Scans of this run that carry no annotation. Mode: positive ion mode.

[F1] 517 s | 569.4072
186.124 <100>
117.089 <73>
81.032 <60>
273.190 <53>
90.977 <42>
566.570 <41>
215.145 <39>
157.128 <35>
362.928 <33>
175.131 <32>

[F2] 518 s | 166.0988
166.098 <100>
124.087 <55>
125.088 <10>
148.084 <4>
107.057 <4>
85.077 <3>
145.867 <3>
109.077 <3>
122.086 <2>
83.059 <2>

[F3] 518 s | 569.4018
175.133 <100>
117.091 <77>
215.147 <75>
291.213 <72>
552.523 <69>
186.123 <66>
233.175 <60>
282.280 <60>
447.288 <46>
157.124 <44>

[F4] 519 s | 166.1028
124.087 <100>
125.089 <9>
125.075 <8>
148.086 <6>
83.059 <5>
150.068 <4>
107.059 <4>
84.044 <3>
81.042 <2>
122.077 <2>

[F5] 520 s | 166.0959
166.098 <100>
124.087 <73>
125.080 <8>
150.062 <4>
151.011 <3>
84.051 <3>
124.035 <3>
124.059 <3>
139.089 <2>
126.068 <2>

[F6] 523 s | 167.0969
124.087 <100>
167.099 <22>
84.046 <10>
150.068 <9>
125.089 <8>
126.057 <5>
125.072 <5>
84.027 <3>
108.066 <3>
122.060 <3>

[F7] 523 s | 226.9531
90.976 <100>
158.963 <26>
161.979 <11>
147.086 <10>
97.048 <9>
211.096 <7>
212.061 <7>
80.949 <6>
170.099 <5>
82.944 <4>

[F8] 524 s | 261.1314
261.130 <100>
205.129 <11>
159.090 <10>
203.091 <9>
240.275 <8>
90.980 <8>
215.886 <8>
184.889 <7>
80.948 <7>
232.109 <7>

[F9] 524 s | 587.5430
587.547 <100>
184.890 <17>
186.126 <14>
299.139 <9>
585.423 <9>
117.096 <8>
357.157 <8>
80.945 <7>
90.980 <7>
109.068 <7>

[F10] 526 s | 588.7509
117.095 <100>
186.122 <86>
184.890 <79>
81.032 <71>
244.167 <69>
343.162 <68>
586.469 <66>
586.814 <53>
195.966 <52>
252.879 <51>

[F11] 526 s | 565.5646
565.562 <100>
282.277 <92>
310.309 <76>
563.372 <31>
226.947 <27>
311.316 <25>
283.285 <23>
562.333 <17>
327.342 <15>
299.305 <15>

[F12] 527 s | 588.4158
117.089 <100>
175.132 <80>
81.031 <62>
186.125 <62>
267.178 <57>
273.164 <41>
233.171 <40>
583.393 <38>
157.117 <38>
371.246 <37>

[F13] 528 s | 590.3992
587.550 <100>
590.401 <97>
588.551 <48>
117.092 <19>
215.148 <10>
175.135 <9>
244.165 <8>
186.123 <8>
184.890 <7>
587.459 <6>

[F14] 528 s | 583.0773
273.696 <100>
117.091 <96>
233.173 <64>
244.171 <61>
80.946 <56>
284.822 <54>
200.127 <51>
313.203 <45>
186.131 <40>
305.870 <40>

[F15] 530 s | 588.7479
117.092 <100>
81.032 <73>
186.126 <56>
244.164 <36>
215.145 <33>
233.175 <28>
563.375 <28>
175.135 <27>
351.225 <25>
331.233 <24>

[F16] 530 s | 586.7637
117.092 <100>
299.145 <73>
215.144 <69>
583.385 <64>
233.170 <57>
583.491 <56>
228.816 <50>
80.946 <46>
292.226 <44>
305.867 <44>

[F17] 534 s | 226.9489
90.978 <100>
158.963 <23>
108.989 <10>
199.069 <10>
124.083 <7>
141.985 <7>
92.984 <6>
165.078 <6>
208.148 <5>
181.981 <4>

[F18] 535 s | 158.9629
90.977 <100>

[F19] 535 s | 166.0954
166.098 <100>
124.088 <94>
125.084 <9>
148.085 <5>
126.077 <5>
125.066 <5>
84.048 <4>
150.120 <3>
123.087 <3>
132.069 <3>

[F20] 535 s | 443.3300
443.336 <100>
191.017 <24>
441.349 <18>
441.312 <14>
440.510 <14>
255.122 <13>
319.002 <12>
287.104 <10>
101.069 <10>
209.080 <9>

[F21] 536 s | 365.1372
365.139 <100>
158.967 <40>
90.976 <23>
252.881 <14>
363.158 <11>
253.931 <11>
184.890 <10>
363.204 <10>
123.030 <9>
182.894 <9>

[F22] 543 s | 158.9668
90.977 <100>
91.980 <11>
99.081 <4>

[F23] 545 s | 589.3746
587.550 <100>
216.928 <5>
295.895 <5>
586.889 <4>
580.574 <3>
153.130 <3>
206.096 <3>
285.796 <3>
412.820 <3>
443.279 <3>

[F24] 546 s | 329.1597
329.158 <100>
90.977 <25>
149.059 <14>
158.966 <13>
207.121 <10>
232.906 <8>
271.115 <7>
163.088 <6>
168.035 <6>
288.200 <6>

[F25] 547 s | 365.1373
365.135 <100>
158.966 <22>
226.949 <20>
90.976 <6>
252.870 <6>
133.101 <5>
191.099 <5>
230.981 <5>
162.995 <4>
184.891 <4>

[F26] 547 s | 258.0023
90.976 <100>
87.979 <18>
148.011 <16>
256.263 <12>
191.023 <10>
239.137 <10>
239.249 <10>
215.157 <8>
256.209 <7>
136.084 <7>

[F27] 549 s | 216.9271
90.975 <100>
80.946 <51>
199.093 <32>
176.079 <17>
145.085 <16>
173.985 <15>
82.943 <12>

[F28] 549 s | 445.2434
443.336 <100>
445.239 <90>
399.237 <23>
443.230 <12>
277.064 <10>
158.974 <9>
284.123 <8>
196.990 <8>
297.171 <7>
442.370 <7>

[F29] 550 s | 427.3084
90.976 <100>
226.955 <81>
425.213 <57>
190.904 <45>
425.248 <28>
383.226 <24>
216.921 <23>
181.087 <21>
425.123 <21>
177.087 <18>

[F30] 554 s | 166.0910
124.087 <100>
125.086 <17>
148.086 <7>
124.060 <6>
84.040 <6>
123.086 <6>
107.059 <4>
83.060 <3>
107.024 <3>
149.073 <2>

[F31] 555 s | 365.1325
365.136 <100>
226.951 <40>
158.965 <27>
90.975 <23>
363.170 <9>
363.135 <7>
129.007 <7>
295.902 <5>
307.238 <5>
227.962 <5>

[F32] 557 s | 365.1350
365.135 <100>
226.953 <27>
90.977 <22>
158.967 <19>
184.994 <8>
124.087 <7>
163.000 <6>
298.105 <6>
133.088 <6>
307.156 <6>

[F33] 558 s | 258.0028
90.976 <100>
190.019 <32>
256.270 <19>
104.008 <14>
148.006 <12>
105.003 <10>
191.030 <9>
239.042 <9>
171.082 <8>
176.119 <8>

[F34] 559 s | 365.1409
365.138 <100>
90.974 <19>
158.960 <16>
226.949 <14>
363.172 <10>
193.068 <8>
191.066 <7>
363.216 <7>
184.876 <7>
123.043 <6>

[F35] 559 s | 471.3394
471.334 <100>
233.029 <10>
87.977 <9>
296.898 <8>
337.099 <8>
320.855 <6>
268.951 <6>
256.926 <6>
469.215 <6>
257.014 <6>

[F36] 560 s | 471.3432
173.993 <100>
233.034 <95>
90.974 <74>
158.959 <69>
295.895 <68>
279.168 <62>
427.292 <62>
132.997 <55>
259.018 <54>
91.987 <51>

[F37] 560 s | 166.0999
166.098 <100>
124.087 <81>
125.088 <5>
125.074 <5>
84.044 <4>
148.084 <4>
81.041 <4>
148.121 <2>
123.084 <2>
83.059 <2>

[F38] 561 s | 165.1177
124.087 <100>
148.087 <20>
125.080 <7>
147.956 <4>
147.093 <4>
123.076 <3>
83.060 <3>
121.074 <2>
123.097 <2>
137.109 <2>

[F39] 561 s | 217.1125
90.976 <100>
80.949 <54>
215.124 <22>
134.071 <18>
199.065 <14>
148.116 <13>
82.941 <12>
85.040 <12>
177.074 <12>
158.061 <10>

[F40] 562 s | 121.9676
121.966 <100>
83.062 <10>
82.065 <8>
107.074 <6>

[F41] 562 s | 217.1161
80.948 <100>
90.977 <79>
173.987 <17>
148.002 <16>
200.931 <16>
171.062 <14>
173.057 <14>
177.141 <13>
87.977 <13>
173.086 <13>

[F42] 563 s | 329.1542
329.159 <100>
90.976 <43>
158.964 <39>
209.076 <14>
172.982 <10>
183.065 <10>
107.957 <10>
231.137 <10>
327.219 <10>
145.028 <9>

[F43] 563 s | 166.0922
124.086 <100>
125.080 <11>
107.061 <4>
126.093 <4>
149.087 <4>
148.078 <4>
149.067 <4>
84.066 <3>
84.046 <3>
107.040 <2>

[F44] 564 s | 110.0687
110.071 <100>
93.040 <7>

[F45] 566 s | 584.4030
582.869 <100>
582.373 <89>
195.970 <47>
331.948 <23>
283.261 <23>
235.160 <23>
467.931 <21>
581.327 <20>
399.937 <19>
295.117 <19>

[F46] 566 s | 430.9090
226.951 <100>
429.283 <62>
158.965 <24>
362.933 <18>
90.979 <17>
428.305 <16>
428.263 <10>
234.039 <9>
100.112 <8>
330.073 <7>

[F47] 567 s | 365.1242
158.963 <100>
90.976 <75>
226.953 <46>
363.286 <24>
184.892 <16>
149.111 <11>
152.007 <11>
252.037 <10>
298.023 <10>
298.971 <10>

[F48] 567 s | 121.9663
121.967 <100>
79.054 <6>

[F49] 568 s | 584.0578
582.364 <100>
195.977 <43>
282.283 <38>
368.954 <37>
581.360 <31>
235.158 <30>
581.325 <28>
399.941 <28>
467.930 <28>
494.913 <27>

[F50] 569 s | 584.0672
559.364 <100>
195.971 <77>
584.061 <62>
494.906 <55>
582.369 <51>
399.935 <45>
263.963 <41>
515.271 <33>
116.924 <32>
215.998 <32>

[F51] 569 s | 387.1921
385.258 <100>
169.035 <91>
385.298 <74>
385.219 <65>
385.187 <62>
184.888 <56>
197.081 <37>
101.072 <35>
191.898 <34>
322.979 <34>

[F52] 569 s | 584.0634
584.059 <100>
582.362 <55>
494.900 <44>
183.066 <34>
582.287 <27>
180.989 <23>
195.973 <23>
581.284 <22>
471.848 <19>
253.805 <19>

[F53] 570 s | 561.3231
561.318 <100>
559.375 <95>
559.515 <70>
158.963 <19>
226.958 <15>
515.321 <15>
346.981 <12>
139.073 <10>
352.945 <9>
122.072 <9>

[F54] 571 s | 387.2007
387.199 <100>
385.255 <24>
255.121 <13>
169.033 <13>
385.177 <12>
385.285 <11>
80.947 <10>
148.009 <7>
317.219 <7>
216.920 <6>

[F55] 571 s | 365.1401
158.965 <100>
226.955 <84>
90.978 <80>
363.181 <32>
363.142 <26>
87.979 <17>
155.103 <17>
187.145 <16>
226.024 <16>
239.169 <16>

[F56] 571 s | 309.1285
309.130 <100>
87.977 <16>
181.088 <14>
162.999 <13>
243.043 <11>
307.206 <11>
231.065 <9>
106.965 <9>
264.944 <9>
307.160 <8>

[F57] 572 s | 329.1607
90.977 <100>
207.124 <72>
158.961 <26>
197.078 <24>
80.941 <19>
263.959 <19>
327.206 <17>
162.120 <16>
125.072 <14>
149.088 <14>

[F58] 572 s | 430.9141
226.952 <100>
90.975 <33>
429.291 <29>
429.308 <28>
428.316 <13>
184.885 <12>
227.954 <11>
158.964 <10>
428.233 <10>
429.385 <10>

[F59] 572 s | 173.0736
130.061 <100>
134.102 <43>
158.078 <24>

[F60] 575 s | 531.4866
531.487 <100>
226.952 <51>
158.966 <17>
90.978 <10>
362.926 <7>
123.043 <5>
263.961 <5>
120.980 <4>
529.384 <4>
436.940 <4>

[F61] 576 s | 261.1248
126.024 <100>
133.105 <40>
177.116 <33>
203.155 <30>
125.032 <28>
90.976 <23>
196.016 <23>
215.063 <22>
128.077 <21>
220.004 <21>

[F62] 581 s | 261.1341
201.116 <100>
138.108 <97>
126.027 <94>
190.973 <86>
107.965 <78>
204.046 <69>
113.059 <56>
201.158 <50>
218.127 <50>
191.907 <44>

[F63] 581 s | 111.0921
111.091 <100>
106.015 <7>

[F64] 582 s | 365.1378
365.137 <100>
90.977 <20>
158.964 <16>
137.057 <6>
80.946 <6>
226.952 <5>
363.254 <5>
298.969 <5>
162.996 <4>
169.166 <4>

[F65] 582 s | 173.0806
173.077 <100>
133.075 <8>
87.977 <7>
130.066 <7>
131.083 <6>
157.080 <5>

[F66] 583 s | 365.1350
365.136 <100>
226.953 <24>
90.978 <16>
216.926 <10>
158.963 <9>
249.111 <5>
241.141 <5>
160.968 <4>
296.091 <4>
237.116 <4>

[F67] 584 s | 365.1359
365.138 <100>
226.953 <36>
90.977 <21>
363.202 <5>
158.960 <5>
184.890 <4>
297.088 <4>
116.893 <4>
232.947 <4>
296.137 <3>

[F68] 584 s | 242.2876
242.285 <100>
213.981 <12>
201.111 <8>
107.971 <8>
173.989 <6>
137.047 <5>
97.057 <5>
161.094 <5>
120.055 <4>
174.988 <4>

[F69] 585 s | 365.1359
365.134 <100>
90.977 <38>
158.964 <25>
226.948 <24>
363.179 <7>
88.977 <6>
163.035 <6>
253.937 <5>
107.963 <5>
296.111 <4>

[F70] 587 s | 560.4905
264.274 <100>
226.949 <89>
457.282 <57>
158.961 <56>
282.279 <41>
546.518 <38>
513.023 <34>
468.893 <31>
429.307 <29>
494.013 <29>

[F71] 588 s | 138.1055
138.102 <100>
119.976 <11>
120.079 <8>
121.076 <6>
122.085 <5>

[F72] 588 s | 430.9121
226.951 <100>
429.298 <32>
158.960 <29>
90.979 <21>
184.887 <13>
428.311 <13>
248.972 <10>
93.073 <8>
429.230 <8>
429.361 <8>

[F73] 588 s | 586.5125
586.511 <100>
368.956 <89>
584.553 <66>
583.873 <65>
582.881 <39>
583.464 <39>
226.954 <38>
584.395 <35>
105.010 <32>
233.026 <32>

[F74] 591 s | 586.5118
586.516 <100>
195.971 <37>
494.899 <31>
583.376 <27>
321.928 <20>
226.949 <15>
126.103 <14>
147.019 <14>
167.192 <13>
191.121 <13>

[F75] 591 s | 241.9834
107.967 <100>
85.100 <96>
180.061 <60>
87.979 <49>
92.871 <49>
184.095 <45>
216.127 <42>
240.115 <40>
213.986 <32>
163.118 <30>

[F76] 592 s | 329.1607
329.161 <100>
90.978 <61>
207.113 <22>
124.087 <18>
217.927 <13>
257.196 <12>
327.216 <12>
263.956 <11>
197.078 <11>
118.971 <9>

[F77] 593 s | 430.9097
226.951 <100>
158.962 <32>
90.977 <28>
429.291 <27>
428.206 <14>
429.183 <13>
295.896 <12>
428.348 <10>
163.003 <9>
389.213 <8>

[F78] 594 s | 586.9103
226.951 <100>
263.959 <64>
583.385 <62>
195.973 <50>
583.912 <43>
158.960 <42>
368.960 <37>
420.884 <31>
494.877 <29>
496.891 <29>

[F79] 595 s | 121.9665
121.965 <100>
105.069 <5>
90.896 <4>

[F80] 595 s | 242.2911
174.995 <100>
174.944 <82>
200.086 <76>
119.084 <54>
123.116 <54>
146.913 <54>
225.049 <50>
90.977 <48>
107.963 <48>
201.084 <48>

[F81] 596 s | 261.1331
261.132 <100>
90.977 <36>
107.965 <15>
126.028 <14>
158.930 <10>
191.905 <9>
219.151 <9>
161.068 <8>
219.191 <8>
148.012 <7>

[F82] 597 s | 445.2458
445.241 <100>
443.335 <54>
443.297 <15>
331.944 <13>
263.975 <11>
195.983 <10>
443.228 <9>
399.234 <9>
226.950 <8>
197.081 <7>

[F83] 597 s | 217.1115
80.948 <100>
90.979 <35>
148.007 <15>
146.079 <11>
193.001 <10>
200.059 <9>
198.098 <9>
202.128 <9>
174.012 <8>

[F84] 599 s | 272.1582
135.002 <100>
230.138 <66>
231.114 <35>
270.278 <33>
230.255 <27>
205.010 <25>
270.320 <25>
199.126 <24>
116.047 <23>
188.114 <23>

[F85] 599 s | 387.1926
387.196 <100>
385.256 <46>
123.042 <12>
385.202 <12>
377.897 <11>
216.922 <11>
313.133 <11>
152.008 <10>
255.116 <9>
184.889 <9>

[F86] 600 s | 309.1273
195.966 <100>
307.164 <65>
108.056 <49>
253.137 <48>
172.983 <46>
159.115 <45>
179.063 <44>
266.139 <42>
120.053 <41>
135.006 <41>

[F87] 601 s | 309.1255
107.965 <100>
252.151 <91>
263.959 <85>
213.984 <63>
226.947 <59>
307.137 <56>
172.955 <52>
243.095 <52>
193.082 <50>
195.973 <50>

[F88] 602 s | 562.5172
559.515 <100>
559.382 <83>
562.514 <59>
560.518 <54>
560.385 <37>
226.951 <26>
559.871 <25>
559.300 <11>
400.893 <10>
219.158 <10>

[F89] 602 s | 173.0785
173.077 <100>
113.094 <8>
116.052 <8>
130.129 <8>
133.075 <8>
130.037 <7>
109.079 <7>
78.918 <6>

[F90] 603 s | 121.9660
121.966 <100>
81.057 <10>
83.065 <9>

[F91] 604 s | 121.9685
121.965 <100>
75.102 <8>

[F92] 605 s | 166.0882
124.087 <100>
125.091 <13>
84.043 <10>
81.043 <5>
125.070 <5>
107.059 <4>
148.086 <4>
149.109 <3>
149.083 <3>
109.075 <2>

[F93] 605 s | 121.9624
121.966 <100>
82.067 <25>

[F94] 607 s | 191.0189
104.009 <100>
87.976 <51>
105.003 <36>
135.094 <9>
146.025 <9>
174.041 <8>
163.096 <8>
134.098 <8>
137.089 <8>
125.071 <6>

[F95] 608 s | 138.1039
138.104 <100>
110.062 <10>
111.088 <7>
98.075 <6>

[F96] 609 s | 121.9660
121.966 <100>
94.062 <5>

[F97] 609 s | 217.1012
80.948 <100>
90.977 <41>
82.945 <12>
211.824 <7>
159.096 <7>
149.066 <6>
175.099 <6>
173.993 <5>

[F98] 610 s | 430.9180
226.951 <100>
429.296 <38>
90.978 <35>
428.313 <24>
158.966 <16>
147.010 <11>
218.918 <11>
429.195 <10>
97.066 <8>
311.160 <8>

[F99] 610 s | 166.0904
124.087 <100>
125.081 <11>
148.090 <6>
81.041 <5>
150.067 <4>
84.044 <4>
148.004 <3>
137.071 <2>
138.128 <2>

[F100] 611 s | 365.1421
226.950 <100>
90.976 <93>
158.963 <38>
159.967 <16>
348.287 <15>
298.978 <13>
147.012 <12>
199.038 <11>
289.217 <10>
363.182 <10>

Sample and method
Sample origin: Homo sapiens
Mass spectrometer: impact
Sample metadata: material: feces; extract: ethanol-water (9:1); clinical group: healthy; method: C18 reverse phase, ESI positive, Maxis Impact HD; time: day 18
Project: Malawi Legume Study
Accession: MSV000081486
